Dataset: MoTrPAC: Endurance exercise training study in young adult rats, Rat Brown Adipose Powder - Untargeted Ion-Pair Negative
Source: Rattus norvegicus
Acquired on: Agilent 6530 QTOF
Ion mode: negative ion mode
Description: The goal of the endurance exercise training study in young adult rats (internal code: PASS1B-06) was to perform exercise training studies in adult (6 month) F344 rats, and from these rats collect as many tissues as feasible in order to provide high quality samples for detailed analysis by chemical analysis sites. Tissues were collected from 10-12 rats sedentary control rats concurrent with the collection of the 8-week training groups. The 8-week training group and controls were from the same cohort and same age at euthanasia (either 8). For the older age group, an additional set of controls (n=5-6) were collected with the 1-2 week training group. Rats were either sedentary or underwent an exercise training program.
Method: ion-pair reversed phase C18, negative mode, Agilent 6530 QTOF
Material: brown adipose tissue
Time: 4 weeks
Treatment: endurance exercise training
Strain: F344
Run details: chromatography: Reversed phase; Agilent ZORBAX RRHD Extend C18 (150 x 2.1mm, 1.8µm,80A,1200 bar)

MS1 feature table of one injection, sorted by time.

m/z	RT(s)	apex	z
468.901	405	4.6e3	-
642.914	405	4.1e3	-
467.901	405	4.0e3	-
1163.051	405	3.5e3	-
458.961	405	3.5e3	-
640.914	405	3.4e3	1
1034.941	405	3.1e3	-
472.903	405	2.9e3	-
226.927	405	2.8e3	-
1157.031	405	2.8e3	-
1032.067	405	2.5e3	-
639.916	405	2.4e3	-
918.992	406	1.3e4	1
742.967	406	1.2e4	1
286.947	406	9.8e3	-
1112.987	406	8.4e3	1
936.962	406	6.1e3	1
1194.995	406	4.7e3	1
822.971	406	4.7e3	-
666.058	406	4.6e3	-
1188.981	406	4.5e3	-
1001.001	406	4.3e3	-
838.072	406	4.0e3	-
764.949	406	3.9e3	1
469.902	406	3.5e3	-
840.945	406	3.2e3	-
152.996	406	2.8e3	-
1106.976	406	2.7e3	1
363.033	406	2.7e3	-
1105.977	406	2.4e3	-
925.007	407	9.5e3	1
341.006	407	6.7e3	-
178.885	407	4.9e3	-
746.977	408	8.9e3	1
1022.983	408	5.0e3	-
940.972	408	4.5e3	-
1119.001	408	3.3e3	-
768.961	408	2.5e3	-
502.988	409	7.7e3	-
752.994	409	5.3e3	-
288.944	409	4.7e3	-
482.103	409	4.4e3	-
592.937	409	4.1e3	-
1038.949	409	3.4e3	-
504.984	409	3.4e3	-
946.989	409	2.7e3	-
273.038	409	2.6e3	-
1134.971	409	2.5e3	-
485.014	410	1.2e4	-
103.041	410	1.2e4	-
491.032	410	1.2e4	-
373.024	410	9.2e3	-
417.048	410	9.2e3	-
395.004	410	6.6e3	-
263.008	410	6.0e3	-
435.021	410	5.9e3	-
506.998	410	5.4e3	-
352.956	410	4.6e3	-
524.970	410	4.6e3	-
445.051	410	4.5e3	-
367.054	410	4.0e3	-
679.009	410	4.0e3	-
580.983	410	3.4e3	-
313.004	410	3.3e3	-
513.016	410	2.9e3	-
265.004	410	2.6e3	-
528.978	410	2.2e3	-
261.029	411	6.3e3	-
379.039	411	6.1e3	-
229.070	411	5.3e3	-
218.982	411	4.8e3	-
457.003	411	4.7e3	-
318.076	411	4.7e3	-
185.044	411	4.0e3	-
477.008	411	3.3e3	-
319.018	411	2.7e3	-
490.089	411	2.5e3	-
499.050	411	2.5e3	-
300.985	411	2.4e3	-
694.067	412	7.0e3	1
866.080	412	6.5e3	1
844.097	412	4.9e3	-
688.050	412	4.6e3	-
454.087	412	3.8e3	-
792.042	412	3.6e3	-
274.912	412	3.1e3	-
1060.074	412	2.8e3	1
882.045	412	2.7e3	-
860.061	412	2.5e3	-
1038.091	412	2.4e3	-
888.058	412	2.3e3	-
716.050	412	2.2e3	-
807.155	413	1.1e4	1
132.924	413	1.0e4	-
516.038	413	9.3e3	-
189.040	413	7.9e3	-
180.842	413	7.3e3	-
346.056	413	5.7e3	-
1001.149	413	5.6e3	-
823.119	413	5.4e3	-
361.997	413	5.3e3	-
448.070	413	4.8e3	-
566.105	413	4.7e3	-
595.042	413	4.3e3	1
100.934	413	4.1e3	-
115.921	413	4.1e3	-
902.125	413	4.0e3	-
924.107	413	3.9e3	-
301.052	413	3.8e3	-
1017.115	413	3.6e3	-
534.010	413	3.2e3	-
1039.095	413	3.1e3	-
143.046	413	3.0e3	-
1023.128	413	2.9e3	1
995.129	413	2.8e3	1
603.975	413	2.5e3	-
544.034	413	2.5e3	-
530.077	413	2.4e3	-
999.927	413	2.3e3	-
426.033	414	1.2e4	1
522.053	414	1.2e4	1
325.991	414	1.1e4	1
651.108	414	1.0e4	1
657.123	414	8.2e3	1
178.845	414	8.0e3	-
598.046	414	7.3e3	1
829.136	414	6.8e3	-
845.101	414	5.0e3	1
669.080	414	4.0e3	-
288.068	414	4.0e3	-
409.983	414	3.9e3	-
801.127	414	3.6e3	-
927.112	414	3.1e3	-
733.117	414	2.9e3	-
749.081	414	2.7e3	-
1037.194	414	2.6e3	-
980.169	414	2.6e3	-
614.013	414	2.6e3	-
943.077	414	2.5e3	-
128.036	414	2.4e3	-
431.962	414	2.3e3	-
635.996	414	2.3e3	-
588.087	414	2.2e3	-
495.083	415	9.8e3	-
350.041	415	9.4e3	-
410.061	415	8.5e3	1
486.046	415	8.1e3	-
191.020	415	7.3e3	-
338.032	415	5.6e3	-
629.113	415	5.1e3	-
752.094	415	4.8e3	1
382.051	415	4.5e3	-
448.016	415	4.4e3	-
391.054	415	4.2e3	-
427.985	415	4.0e3	-
442.003	415	3.2e3	-
338.064	415	3.1e3	-
467.074	415	2.9e3	-
129.020	415	2.6e3	-
383.981	415	2.6e3	-
667.094	415	2.3e3	-
360.014	416	7.7e3	-
265.943	416	4.6e3	-
301.966	416	4.4e3	-
508.028	416	3.9e3	-
248.020	416	3.0e3	-
413.037	416	2.6e3	-
440.052	417	6.0e3	-
494.043	417	4.2e3	-
462.031	417	3.6e3	-
250.995	417	2.4e3	-
176.936	417	2.4e3	-
366.025	418	5.0e3	-
255.984	418	4.6e3	-
724.084	418	3.4e3	-
390.933	418	3.1e3	-
308.929	418	2.9e3	-
482.115	418	2.3e3	-
290.960	419	8.3e3	-
304.981	419	6.4e3	-
110.985	419	5.7e3	-
310.101	419	4.2e3	-
402.957	419	3.6e3	-
399.976	419	3.3e3	-
434.023	419	3.2e3	-
198.919	419	3.1e3	-
424.936	419	3.1e3	-
385.025	419	3.1e3	-
746.065	419	2.3e3	-
460.135	419	2.3e3	-
372.960	420	6.3e3	-
446.098	420	3.6e3	-
348.946	420	2.6e3	-
368.153	420	2.6e3	-
296.973	421	4.6e3	-
454.962	421	4.0e3	-
192.988	421	3.0e3	-
438.986	421	2.9e3	-
378.977	421	2.7e3	-
556.970	422	3.1e3	-
